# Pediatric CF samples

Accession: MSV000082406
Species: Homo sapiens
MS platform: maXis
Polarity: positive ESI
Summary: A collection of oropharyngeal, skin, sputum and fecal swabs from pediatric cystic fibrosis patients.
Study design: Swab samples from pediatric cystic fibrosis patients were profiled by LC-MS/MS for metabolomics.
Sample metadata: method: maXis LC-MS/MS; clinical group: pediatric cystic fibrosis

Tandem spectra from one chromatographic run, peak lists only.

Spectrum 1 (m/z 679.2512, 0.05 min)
# > 25 %
365.1328 337.1030
# ≤ 25 %
366.1369 338.1068 367.1394

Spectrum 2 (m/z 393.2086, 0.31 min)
# > 25 %
393.2073
# ≤ 25 %
198.9840 203.0498 187.9947 185.0249 233.0751 213.0756

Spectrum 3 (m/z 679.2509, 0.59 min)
# > 25 %
365.1327 337.1028
# ≤ 25 %
366.1375 338.1073 367.1465

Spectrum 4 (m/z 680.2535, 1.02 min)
# > 25 %
365.1342 337.1024
# ≤ 25 %
366.1377 338.1054 367.1451

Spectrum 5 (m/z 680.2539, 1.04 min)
# > 25 %
365.1348 337.1029
# ≤ 25 %
366.1374 338.1067 367.1446

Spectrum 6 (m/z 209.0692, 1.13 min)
# > 25 %
105.0288 149.0543
# ≤ 25 %
199.0360 172.9344 190.9533 121.0296 119.0345 136.9161 179.9961 150.0682

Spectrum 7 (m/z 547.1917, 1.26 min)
# > 25 %
337.1025
# ≤ 25 %
338.1098 233.0735 287.0190 318.8414 410.8678 378.2291 528.9625 544.1787 381.8636

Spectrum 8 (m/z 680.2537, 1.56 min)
# > 25 %
365.1338 337.1031
# ≤ 25 %
366.1373 338.1046

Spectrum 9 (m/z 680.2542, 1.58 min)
# > 25 %
365.1324 337.1028
# ≤ 25 %
366.1373 338.1065

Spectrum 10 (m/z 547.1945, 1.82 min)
# > 25 %
337.1031 338.1084
# ≤ 25 %
339.1113 233.0742 215.0152 411.5023 98.9761 385.0917 420.4955 407.0505

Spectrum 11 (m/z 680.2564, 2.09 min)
# > 25 %
365.1344 337.1006
# ≤ 25 %
366.1384 338.1082

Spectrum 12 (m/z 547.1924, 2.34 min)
# > 25 %
337.1032
# ≤ 25 %
338.1038 233.0769 449.9056 318.8658 336.9905 267.0500 205.0156 384.0875 389.0454

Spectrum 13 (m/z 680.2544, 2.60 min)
# > 25 %
365.1347 337.1013
# ≤ 25 %
366.1378 338.1071

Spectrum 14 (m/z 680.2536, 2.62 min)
# > 25 %
365.1339 337.1011
# ≤ 25 %
366.1384 338.1026 339.1123

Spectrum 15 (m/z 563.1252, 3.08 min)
# > 25 %
251.1233 365.1352
# ≤ 25 %
337.1032 252.1296 517.1292 338.1002 385.0727 249.1086 445.0761 165.0849

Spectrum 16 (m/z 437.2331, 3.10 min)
# > 25 %
437.2325 251.1222
# ≤ 25 %
133.0621 165.0846 237.1052 137.0556 389.2045 223.1210 185.0733 204.0782

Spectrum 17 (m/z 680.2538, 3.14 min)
# > 25 %
365.1326 337.1025
# ≤ 25 %
366.1363 338.1023 367.1414

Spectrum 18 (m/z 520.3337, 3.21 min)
# > 25 %
337.1019
# ≤ 25 %
149.0551 281.1400 518.2884 218.1089 249.1034 208.1433 211.0942 217.1548 240.0936

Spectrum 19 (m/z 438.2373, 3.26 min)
# > 25 %
438.2350 139.0386
# ≤ 25 %
251.1215 133.0616 149.0521 126.0585 263.0024 120.0502 221.0359 116.9813

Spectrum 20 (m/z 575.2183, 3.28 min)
# > 25 %
365.1349 337.1054 181.0450
# ≤ 25 %
149.0561 366.1408 338.1133 325.0884 261.1001 263.1212 367.1314

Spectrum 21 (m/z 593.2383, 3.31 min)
# > 25 %
337.1008 281.1387 365.1352 279.1150
# ≤ 25 %
593.2407 265.1405 283.1490 338.1088 447.1623 366.1401

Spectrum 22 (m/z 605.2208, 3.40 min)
# > 25 %
605.2239 365.1327 337.1030
# ≤ 25 %
291.1170 432.0692 366.1445 451.0706 293.1312 265.1441 131.0645

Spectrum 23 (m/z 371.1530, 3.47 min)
# > 25 %
233.0831 231.0514 215.0738 249.0621
# ≤ 25 %
197.0654 213.0390 216.0734 195.0346 234.0867 139.0054

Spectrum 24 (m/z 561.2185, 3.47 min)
# > 25 %
249.0633 387.1333 231.0494 337.1042 181.0471
# ≤ 25 %
365.0827 281.1346 388.1388 213.0447 283.1495

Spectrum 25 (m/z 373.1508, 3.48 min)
# > 25 %
231.0482 213.0405 249.0630 215.0732 105.0276
# ≤ 25 %
195.0275 232.0576 149.0540 181.0426 333.2451

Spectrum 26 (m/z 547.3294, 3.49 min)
# > 25 %
337.1029
# ≤ 25 %
338.1063 249.1090 89.0556 337.1668 231.0499 307.1096 249.0417 213.0346 329.0955

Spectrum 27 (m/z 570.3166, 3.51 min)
# > 25 %
249.1095 570.3182
# ≤ 25 %
181.0482 250.1126 219.0957 337.1016 233.0775 339.1078 365.1436 187.0694

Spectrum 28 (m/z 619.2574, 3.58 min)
# > 25 %
619.2515 337.1036 349.1053
# ≤ 25 %
473.1936 365.1380 308.1448 294.1408 311.1405 305.1361 307.1465

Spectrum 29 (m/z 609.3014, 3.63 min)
# > 25 %
267.1536
# ≤ 25 %
365.1343 268.1568 366.1404 337.1023 293.1372 269.1670 367.2052

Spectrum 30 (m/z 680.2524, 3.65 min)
# > 25 %
365.1331 337.1022 366.1367
# ≤ 25 %
338.1041 181.0450 339.1029

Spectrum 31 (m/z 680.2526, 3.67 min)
# > 25 %
365.1335 337.1021 366.1367
# ≤ 25 %
338.1049 181.0455 367.1458

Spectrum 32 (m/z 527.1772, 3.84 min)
# > 25 %
181.0451
# ≤ 25 %
182.0502 283.1474 185.0794 149.0575 337.1017 267.1544 277.0922 140.0420 153.0519

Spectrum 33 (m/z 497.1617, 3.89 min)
# > 25 %
497.1606
# ≤ 25 %
357.1125 307.1482 263.0723 399.1783 137.0573 437.1405 181.0415 337.1606 245.0651

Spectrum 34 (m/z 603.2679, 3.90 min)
# > 25 %
415.1620 263.0777 245.0668
# ≤ 25 %
416.1647 227.0562 264.0804 281.0877 433.1727 417.1680

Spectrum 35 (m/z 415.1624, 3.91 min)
# > 25 %
245.0666 263.0771 227.0562
# ≤ 25 %
209.0408 246.0726 189.0390 228.0579 281.0868 207.0517 264.0821

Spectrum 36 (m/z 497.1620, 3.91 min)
# > 25 %
497.1605 399.1862 307.1533
# ≤ 25 %
229.0883 181.0455 381.1729 309.1594 247.0966 495.2516 227.0534

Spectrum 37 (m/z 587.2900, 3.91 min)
# > 25 %
399.1849 400.1878
# ≤ 25 %
401.1838 381.1743 247.0998 229.0893 382.1776 248.1030

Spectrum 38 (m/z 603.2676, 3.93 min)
# > 25 %
415.1617 263.0772
# ≤ 25 %
245.0655 416.1653 227.0569 264.0804 281.0887 433.1751 417.1691

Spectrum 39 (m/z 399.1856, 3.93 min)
# > 25 %
229.0883 247.1002 211.0877
# ≤ 25 %
399.1857 230.0913 193.0641 248.1044 381.1751 249.0984 263.0746

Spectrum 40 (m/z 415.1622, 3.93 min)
# > 25 %
245.0667 263.0773 227.0560
# ≤ 25 %
233.0761 209.0454 107.0453 264.0805 233.1108 246.0712 189.0433

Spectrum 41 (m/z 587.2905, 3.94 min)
# > 25 %
399.1841 400.1874
# ≤ 25 %
263.0787 247.1025 415.1630 401.1860 381.1752 337.1072 498.1931 245.0648

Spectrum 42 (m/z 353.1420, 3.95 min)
# > 25 %
351.1725 107.0466 291.0883 268.0900 309.0985 351.2097 158.9935 237.1107 176.9999 259.0865

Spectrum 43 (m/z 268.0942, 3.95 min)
# > 25 %
107.0450 98.9706 225.0431
# ≤ 25 %
158.9930 207.0302 181.0159 134.9925 163.0072 145.0631 193.0034

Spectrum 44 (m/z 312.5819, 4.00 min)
# > 25 %
149.0564 105.0292 181.0463
# ≤ 25 %
215.0195 197.0035 182.0499 237.0269 268.0238 110.0290 247.0810

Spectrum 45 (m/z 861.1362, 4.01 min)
# > 25 %
549.1543
# ≤ 25 %
550.1571 337.1038 385.1492 343.0947 449.1369 546.6713 432.1663 631.1271 427.0960

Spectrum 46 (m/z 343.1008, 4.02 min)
# > 25 %
105.0291 181.0460 163.0704
# ≤ 25 %
215.0175 207.0492 123.0386 301.0992 164.0823 140.0391 97.0236

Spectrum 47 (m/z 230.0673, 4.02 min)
# > 25 %
105.0284 149.0555 215.0197
# ≤ 25 %
178.9975 106.0324 197.0099 150.0584 145.0132 160.9884 105.0598

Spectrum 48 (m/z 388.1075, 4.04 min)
# > 25 %
181.0472 285.0614
# ≤ 25 %
267.0528 215.0190 185.0761 105.0305 282.0771 160.9892 153.0527 182.0495

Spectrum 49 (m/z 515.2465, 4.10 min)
# > 25 %
151.0352 185.0781 305.1349
# ≤ 25 %
153.0505 152.0396 295.0799 105.0305 191.1395 169.0483 306.1520

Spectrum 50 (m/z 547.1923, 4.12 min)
# > 25 %
337.1025
# ≤ 25 %
338.1055 233.0756 181.0466 365.1338

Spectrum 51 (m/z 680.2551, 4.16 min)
# > 25 %
365.1333 337.1020
# ≤ 25 %
366.1372 338.1062

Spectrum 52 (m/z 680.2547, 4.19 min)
# > 25 %
365.1335 337.1024
# ≤ 25 %
366.1360 338.1087 367.1369

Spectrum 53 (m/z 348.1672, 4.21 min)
# > 25 %
209.0672
# ≤ 25 %
191.0577 173.0431 250.0918 227.0752 215.0221 105.0293 160.9894 155.0400 210.0684

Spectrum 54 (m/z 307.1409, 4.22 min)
# > 25 %
209.0666 191.0555
# ≤ 25 %
173.0470 227.0763 155.0337 210.0695

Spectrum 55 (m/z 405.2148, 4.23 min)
# > 25 %
209.0661 191.0565
# ≤ 25 %
227.0711 181.0461 173.0482 155.0349 229.0902 149.0553 307.1407 203.0629

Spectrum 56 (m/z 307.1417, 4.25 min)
# > 25 %
209.0671 191.0544 173.0453
# ≤ 25 %
210.0681 155.0332 234.1211 227.0779 84.9529 119.0810 105.0636

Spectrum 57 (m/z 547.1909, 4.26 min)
# > 25 %
337.1023
# ≤ 25 %
338.1046 233.0737 151.0759 173.0771 365.1249 268.0384 163.0711 215.0948 335.1416

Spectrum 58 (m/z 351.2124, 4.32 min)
# > 25 %
351.2130
# ≤ 25 %
349.2044 215.0231 181.0457 173.0831 291.1010 99.0374 213.0421 105.0289 333.1604

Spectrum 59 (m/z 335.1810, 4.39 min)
# > 25 %
105.0300 335.1788 149.0562 150.0590 106.0315
# ≤ 25 %
215.0179 151.0609 333.1947 333.2474 198.0600

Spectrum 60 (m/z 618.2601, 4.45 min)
# > 25 %
618.2650 337.1091 615.2469 305.1691 616.2476 339.1222
# ≤ 25 %
196.0862 303.1532 185.1076 377.1750
